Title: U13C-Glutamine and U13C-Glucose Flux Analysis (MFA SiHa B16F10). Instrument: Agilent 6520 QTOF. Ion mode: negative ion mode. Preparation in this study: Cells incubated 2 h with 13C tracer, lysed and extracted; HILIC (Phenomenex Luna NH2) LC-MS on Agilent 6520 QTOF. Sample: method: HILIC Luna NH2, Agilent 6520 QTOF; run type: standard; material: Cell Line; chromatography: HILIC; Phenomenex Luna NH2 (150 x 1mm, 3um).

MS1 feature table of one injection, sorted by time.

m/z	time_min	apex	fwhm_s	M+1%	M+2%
274.059	28.35	1.1e3	21	-	-
349.078	28.35	9.4e2	7	-	-
345.022	28.37	2.2e3	14	-	-
539.150	28.37	2.0e3	66	-	-
458.071	28.37	1.5e3	25	-	-
446.251	28.37	1.4e3	11	-	-
404.990	28.37	1.3e3	84	-	-
699.390	28.37	1.2e3	46	-	-
168.968	28.37	1.1e3	6	-	-
470.240	28.38	1.3e3	25	-	-
225.063	28.38	1.3e3	5	-	-
335.152	28.38	1.1e3	29	-	-
404.225	28.38	1.0e3	23	-	-
434.250	28.40	1.1e3	6	-	-
306.154	28.40	1.1e3	14	-	-
537.491	28.40	1.1e3	25	52	-
494.967	28.40	9.7e2	10	-	-
337.902	28.42	1.3e3	130	-	-
541.162	28.42	1.3e3	13	-	-
521.326	28.42	1.3e3	7	-	-
403.004	28.42	1.1e3	26	-	-
460.278	28.42	9.8e2	9	-	-
297.156	28.42	9.3e2	24	-	-
254.026	28.43	1.2e3	6	-	-
418.244	28.43	1.1e3	11	-	-
350.107	28.43	1.1e3	6	-	-
547.193	28.43	9.9e2	22	-	-
287.100	28.43	9.4e2	6	-	-
737.180	28.43	9.2e2	45	-	-
406.170	28.45	2.2e3	11	-	-
224.010	28.45	1.0e3	23	-	-
458.271	28.45	9.5e2	23	-	-
439.383	28.47	1.7e3	27	-	-
212.083	28.47	1.2e3	15	-	-
403.211	28.47	1.0e3	19	-	-
273.101	28.47	9.2e2	9	-	-
695.548	28.48	2.2e3	45	56	-
272.107	28.48	2.0e3	14	-	-
295.162	28.48	1.9e3	86	-	-
249.039	28.48	1.5e3	42	-	-
288.915	28.48	1.5e3	16	-	-
553.203	28.50	1.7e3	15	-	-
439.118	28.50	1.2e3	31	-	-
116.932	28.50	1.2e3	83	-	-
319.150	28.52	1.3e3	18	-	-
338.904	28.52	1.0e3	23	-	-
348.160	28.53	1.2e3	10	-	-
339.038	28.53	1.1e3	50	-	-
407.161	28.53	9.8e2	12	-	-
368.368	28.53	9.7e2	17	-	-
314.992	28.53	9.7e2	13	-	-
437.975	28.53	9.3e2	48	-	-
675.492	28.53	9.2e2	23	-	-
313.258	28.55	1.9e3	52	-	-
133.001	28.55	1.7e3	42	-	-
288.918	28.55	1.7e3	6	-	-
212.083	28.55	1.4e3	16	-	-
417.257	28.55	1.1e3	17	-	-
371.873	28.55	9.9e2	20	-	-
356.994	28.55	9.5e2	10	-	-
448.258	28.57	1.6e3	18	-	-
494.973	28.57	1.1e3	59	-	-
387.212	28.57	1.0e3	45	-	-
263.107	28.58	2.4e3	49	-	-
489.300	28.58	2.0e3	45	-	-
233.052	28.58	1.6e3	41	-	-
369.245	28.58	1.6e3	39	-	-
330.295	28.58	1.4e3	30	-	-
541.322	28.58	1.0e3	18	-	-
213.190	28.58	1.0e3	48	-	-
250.078	28.58	9.6e2	12	-	-
607.378	28.58	9.6e2	29	-	-
553.198	28.60	2.0e3	14	48	44
475.295	28.60	1.5e3	47	-	-
362.184	28.60	9.3e2	15	-	-
351.105	28.62	1.2e3	8	-	-
372.960	28.62	9.4e2	14	-	-
280.985	28.63	1.5e3	9	-	-
521.329	28.63	1.4e3	12	-	-
286.051	28.63	1.2e3	7	-	-
466.126	28.63	1.0e3	10	-	-
476.278	28.63	9.8e2	17	-	-
242.098	28.63	9.4e2	19	-	-
491.300	28.63	9.3e2	7	-	-
277.123	28.65	2.0e3	7	-	-
272.104	28.65	2.0e3	13	-	-
645.527	28.65	1.3e3	33	-	-
306.153	28.65	1.2e3	18	-	-
326.033	28.65	1.0e3	18	-	-
345.014	28.67	2.5e3	16	-	-
638.212	28.67	2.2e3	37	55	-
411.245	28.67	1.8e3	39	-	-
234.082	28.67	1.3e3	8	-	-
460.277	28.67	1.1e3	13	-	-
627.364	28.67	1.0e3	26	-	-
350.118	28.67	9.5e2	8	-	-
445.226	28.68	2.0e3	15	-	-
171.142	28.68	9.8e2	43	-	-
335.907	28.70	1.4e3	85	-	-
313.999	28.70	1.1e3	7	-	-
447.237	28.70	1.1e3	15	-	-
230.990	28.70	1.0e3	22	-	-
293.179	28.70	1.0e3	15	-	-
434.251	28.70	9.2e2	9	-	-
404.995	28.70	9.1e2	18	-	-
541.327	28.72	1.1e3	31	-	-
272.887	28.72	1.0e3	60	-	-
551.506	28.72	9.6e2	34	-	-
394.294	28.72	9.2e2	37	-	-
157.127	28.73	1.2e3	36	-	-
375.192	28.73	9.9e2	9	-	-
453.398	28.75	2.0e3	32	-	-
378.279	28.75	1.5e3	44	-	-
446.250	28.75	1.4e3	22	-	-
311.903	28.75	1.2e3	12	-	-
250.084	28.75	1.2e3	22	-	-
345.087	28.75	1.2e3	6	-	-
138.941	28.75	1.0e3	14	-	-
389.221	28.77	1.2e3	16	-	-
430.250	28.77	1.1e3	30	-	-
458.071	28.77	1.1e3	12	-	-
480.976	28.77	9.6e2	44	-	-
662.228	28.78	1.9e3	45	51	-
445.222	28.78	1.6e3	20	-	-
294.109	28.78	9.4e2	8	-	-
411.242	28.80	1.4e3	8	-	-
327.027	28.80	1.4e3	26	-	-
312.906	28.80	1.0e3	32	-	-
639.224	28.80	1.0e3	11	-	-
407.266	28.83	1.9e3	109	-	-
220.068	28.83	1.5e3	32	-	-
641.370	28.83	9.4e2	20	-	-
660.204	28.85	2.4e3	76	-	-
286.055	28.85	1.6e3	18	-	-
351.100	28.85	1.3e3	6	-	-
320.167	28.85	1.2e3	25	-	-
261.129	28.87	1.5e3	11	-	-
364.893	28.87	1.1e3	62	-	-
212.086	28.87	1.1e3	22	-	-
350.111	28.87	9.2e2	16	-	-
234.925	28.88	2.3e3	7	-	-
345.015	28.88	2.2e3	127	-	-
190.058	28.88	1.2e3	52	-	-
349.076	28.88	1.1e3	16	-	-
603.465	28.88	9.4e2	9	-	-
724.583	28.90	2.1e3	43	-	-
451.455	28.90	1.5e3	39	-	-
403.216	28.90	9.6e2	12	-	-
304.169	28.90	9.4e2	11	-	-
280.988	28.92	1.5e3	14	-	-
407.166	28.92	1.3e3	7	-	-
272.108	28.93	1.6e3	14	-	-
465.142	28.95	2.0e3	5	-	-
225.079	28.95	1.1e3	10	-	-
365.114	28.95	1.1e3	18	-	-
446.253	28.95	1.1e3	15	-	-
425.367	28.95	9.3e2	6	-	-
494.968	28.97	1.1e3	75	-	-
293.118	28.98	1.0e3	32	-	-
199.174	28.98	1.0e3	21	-	-
439.116	28.98	9.5e2	12	-	-
521.320	28.98	9.4e2	17	-	-
277.125	29.00	2.1e3	23	-	-
258.928	29.00	1.7e3	43	-	-
381.376	29.02	2.1e3	37	-	-
339.037	29.02	1.1e3	19	-	-
313.249	29.02	9.7e2	17	-	-
178.988	29.02	9.6e2	30	-	-
448.262	29.03	1.4e3	47	-	-
304.069	29.03	1.1e3	35	-	-
349.079	29.03	1.0e3	13	-	-
419.206	29.03	9.9e2	14	-	-
465.150	29.05	2.0e3	17	-	-
375.294	29.05	2.0e3	32	-	-
661.204	29.05	1.5e3	56	53	-
585.344	29.05	1.4e3	21	-	-
262.080	29.05	1.1e3	23	-	-
280.987	29.07	2.0e3	53	-	-
353.143	29.07	1.8e3	57	-	-
288.917	29.07	1.5e3	29	-	-
719.217	29.07	1.5e3	25	57	-
270.943	29.07	1.2e3	8	-	-
366.161	29.07	1.1e3	26	-	-
725.581	29.07	9.2e2	16	-	-
911.556	29.08	1.1e3	37	75	-
212.082	29.08	1.1e3	22	-	-
294.108	29.08	9.4e2	31	-	-
224.010	29.08	9.2e2	15	-	-
311.905	29.10	1.2e3	34	-	-
288.072	29.10	9.9e2	7	-	-
371.869	29.10	9.5e2	8	-	-
473.280	29.10	9.4e2	7	-	-
467.413	29.12	1.7e3	33	38	-
234.081	29.12	1.5e3	9	-	-
233.050	29.12	1.5e3	31	-	-
249.089	29.12	1.1e3	34	-	-
267.150	29.13	1.2e3	20	-	-
319.148	29.13	1.1e3	29	-	-
277.127	29.15	2.0e3	6	-	-
390.966	29.15	1.9e3	10	-	-
276.104	29.15	1.4e3	29	-	-
261.132	29.15	1.3e3	29	-	-
235.183	29.17	1.5e3	19	-	-
267.154	29.17	1.3e3	12	-	-
443.127	29.17	1.1e3	12	-	-
274.059	29.17	1.0e3	15	-	-
171.141	29.17	9.5e2	23	-	-
430.977	29.18	1.1e3	42	-	-
290.066	29.20	1.8e3	58	-	-
262.077	29.20	1.0e3	14	-	-
93.038	29.22	2.4e3	95	-	-
348.157	29.22	1.3e3	35	-	-
482.263	29.22	1.1e3	9	-	-
273.099	29.22	9.8e2	8	-	-
249.039	29.23	1.6e3	41	-	-
673.253	29.23	1.1e3	38	-	-
194.059	29.23	9.9e2	16	-	-
474.846	29.25	1.7e3	134	-	-
407.163	29.25	1.3e3	23	-	-
473.287	29.25	1.1e3	51	-	-
445.220	29.25	1.1e3	8	-	-
258.924	29.27	1.5e3	21	-	-
178.986	29.27	9.9e2	4	-	-
446.256	29.27	9.6e2	10	-	-
351.101	29.28	1.4e3	12	-	-
208.939	29.30	2.3e3	95	-	-
250.076	29.30	1.0e3	12	-	-
739.604	29.30	1.0e3	19	-	-
256.964	29.30	9.4e2	28	-	-
430.837	29.32	1.3e3	49	-	-
475.278	29.32	1.0e3	6	-	-
288.913	29.33	1.5e3	16	-	-
365.115	29.33	1.2e3	16	-	-
403.207	29.33	1.1e3	45	-	-
256.968	29.33	9.9e2	21	-	-
367.359	29.35	1.3e3	20	-	-
196.907	29.35	1.2e3	43	-	-
421.218	29.35	9.3e2	9	-	-
467.417	29.37	9.3e2	6	-	-
220.071	29.38	1.6e3	14	-	-
234.084	29.38	1.5e3	38	-	-
120.035	29.38	1.0e3	16	-	-
264.009	29.40	2.3e3	7	-	-
274.055	29.40	1.2e3	25	-	-
250.081	29.40	1.1e3	48	-	-
312.902	29.40	1.1e3	12	-	-
304.066	29.40	1.0e3	8	-	-
397.868	29.40	9.5e2	41	-	-
192.073	29.42	2.4e3	78	-	-
202.058	29.42	2.3e3	153	-	-
93.041	29.42	2.0e3	15	-	-
267.155	29.42	1.2e3	8	-	-
364.892	29.42	1.1e3	121	-	-
194.063	29.42	9.9e2	6	-	-
214.920	29.43	1.2e3	14	-	-
304.070	29.43	1.1e3	32	-	-
481.427	29.45	2.3e3	33	35	-
432.262	29.45	1.3e3	40	-	-
205.057	29.45	1.2e3	46	-	-
448.254	29.45	1.1e3	28	-	-
213.189	29.45	1.0e3	78	-	-
443.129	29.45	9.4e2	13	-	-
372.870	29.45	9.2e2	35	-	-
332.987	29.45	9.2e2	9	-	-
276.107	29.47	1.6e3	9	-	-
339.041	29.47	1.0e3	7	-	-
430.978	29.47	1.0e3	16	-	-
405.285	29.47	1.0e3	9	-	-
474.281	29.47	9.3e2	7	-	-
249.037	29.48	1.6e3	22	-	-
227.204	29.48	1.1e3	41	-	-
348.160	29.48	9.9e2	7	-	-
313.253	29.48	9.7e2	13	-	-
395.392	29.50	2.0e3	39	33	-
258.929	29.50	1.6e3	10	-	-
133.003	29.50	1.2e3	28	-	-
356.997	29.50	1.1e3	48	-	-
312.905	29.50	9.7e2	23	-	-
286.107	29.52	1.5e3	67	-	-
599.232	29.52	1.5e3	18	-	-
569.359	29.52	9.6e2	16	-	-
396.872	29.53	2.1e3	12	30	-
288.917	29.53	1.3e3	10	-	-
439.118	29.55	9.9e2	34	-	-
314.013	29.55	9.6e2	6	-	-
404.992	29.55	9.5e2	14	-	-
235.184	29.57	1.6e3	89	-	-
267.148	29.57	1.2e3	10	-	-
284.271	29.58	1.6e3	50	-	-
361.189	29.58	1.5e3	9	-	-
376.299	29.58	1.1e3	21	-	-
585.349	29.58	1.1e3	30	-	-
320.164	29.58	9.2e2	17	-	-
249.042	29.60	1.6e3	14	-	-
261.062	29.60	1.0e3	11	-	-
703.521	29.62	1.4e3	51	50	-
225.081	29.62	1.1e3	5	-	-
335.153	29.63	9.2e2	10	-	-
377.274	29.67	1.5e3	26	-	-
286.051	29.67	1.3e3	122	-	-
410.238	29.67	1.1e3	31	-	-
233.053	29.68	1.5e3	34	-	-
333.268	29.68	9.7e2	6	-	-
272.104	29.70	2.2e3	68	-	-
465.154	29.70	1.9e3	14	-	-
444.974	29.70	1.1e3	35	-	-
751.610	29.73	2.4e3	60	53	24
335.148	29.73	1.2e3	19	-	-
214.919	29.73	9.3e2	12	-	-
327.024	29.75	1.3e3	17	-	-
351.103	29.75	1.3e3	26	-	-
137.939	29.75	1.0e3	48	-	-
288.911	29.77	1.8e3	9	-	-
276.105	29.77	1.5e3	9	-	-
284.274	29.77	1.4e3	8	-	-
196.907	29.77	9.9e2	53	-	-
277.124	29.78	2.2e3	66	-	-
294.893	29.78	1.7e3	55	-	-
717.536	29.78	1.6e3	28	53	-
262.079	29.78	1.3e3	50	-	-
194.058	29.78	1.0e3	13	-	-
286.103	29.80	1.6e3	12	-	-
489.297	29.80	1.1e3	12	-	-
274.057	29.82	1.5e3	40	-	-
339.038	29.82	1.2e3	22	-	-
273.102	29.82	1.1e3	21	-	-
233.930	29.83	2.1e3	7	-	-
133.000	29.83	1.3e3	23	-	-
263.105	29.85	2.0e3	20	-	-
361.188	29.85	1.6e3	9	-	-
405.289	29.85	1.1e3	32	-	-
143.113	29.85	1.1e3	6	-	-
448.259	29.85	9.9e2	26	-	-
443.127	29.85	9.9e2	13	-	-
351.096	29.88	1.4e3	9	-	-
653.501	29.88	1.1e3	13	-	-
404.987	29.88	9.3e2	14	-	-
465.150	29.92	2.1e3	11	-	-
489.292	29.92	1.4e3	44	-	-
270.944	29.92	1.3e3	40	-	-
207.201	29.92	1.1e3	49	-	-
366.159	29.92	1.0e3	35	-	-
348.151	29.92	9.5e2	12	-	-
249.041	29.93	1.8e3	8	-	-
353.143	29.93	1.7e3	61	-	-
335.905	29.93	1.4e3	15	-	-
345.087	29.95	1.4e3	49	-	-
333.272	29.95	1.1e3	36	-	-
314.002	29.95	1.0e3	6	-	-
186.978	29.97	1.5e3	10	-	-
199.173	29.97	1.0e3	20	-	-
284.271	29.98	1.5e3	70	-	-
261.127	29.98	1.1e3	11	-	-
434.977	29.98	1.0e3	25	-	-
348.155	30.00	1.1e3	38	-	-
287.107	30.00	1.0e3	10	-	-
249.038	30.02	2.2e3	59	-	-
133.003	30.02	1.0e3	9	-	-
214.916	30.02	1.0e3	35	-	-
288.917	30.03	1.3e3	10	-	-
830.291	30.03	1.0e3	33	-	-
404.988	30.03	9.5e2	16	-	-
667.517	30.05	2.0e3	34	43	-
465.304	30.07	9.9e2	38	-	-
430.979	30.07	9.6e2	16	-	-
234.927	30.08	1.7e3	13	-	-
262.081	30.08	1.2e3	14	-	-
157.127	30.08	1.2e3	63	-	-
295.162	30.10	9.6e2	15	-	-
261.131	30.12	1.3e3	37	-	-
257.080	30.12	1.2e3	29	-	-
405.290	30.13	1.1e3	15	-	-
831.285	30.15	1.3e3	39	50	-
294.110	30.15	1.0e3	10	-	-
466.128	30.15	9.3e2	14	-	-
585.348	30.18	1.2e3	25	-	-
365.118	30.18	9.9e2	7	-	-
261.061	30.18	9.7e2	34	-	-
829.287	30.20	1.5e3	65	-	-
186.979	30.20	1.5e3	9	-	-
286.106	30.20	1.5e3	41	-	-
361.191	30.22	1.6e3	55	-	-
132.999	30.22	1.3e3	116	-	-
173.082	30.22	1.1e3	9	-	-
190.059	30.22	1.0e3	18	-	-
227.202	30.22	1.0e3	13	-	-
233.050	30.23	1.6e3	32	-	-
489.281	30.23	9.6e2	9	-	-
258.925	30.25	1.9e3	44	-	-
234.925	30.25	1.7e3	78	-	-
795.312	30.25	1.6e3	55	-	-
210.935	30.25	1.4e3	53	-	-
880.022	30.25	1.3e3	130	-	-
407.163	30.27	9.8e2	38	-	-
276.107	30.30	1.6e3	6	-	-
335.907	30.30	1.1e3	9	-	-
263.101	30.32	1.5e3	7	-	-
377.272	30.32	1.5e3	24	-	-
349.078	30.32	1.2e3	60	-	-
261.065	30.32	1.0e3	8	-	-
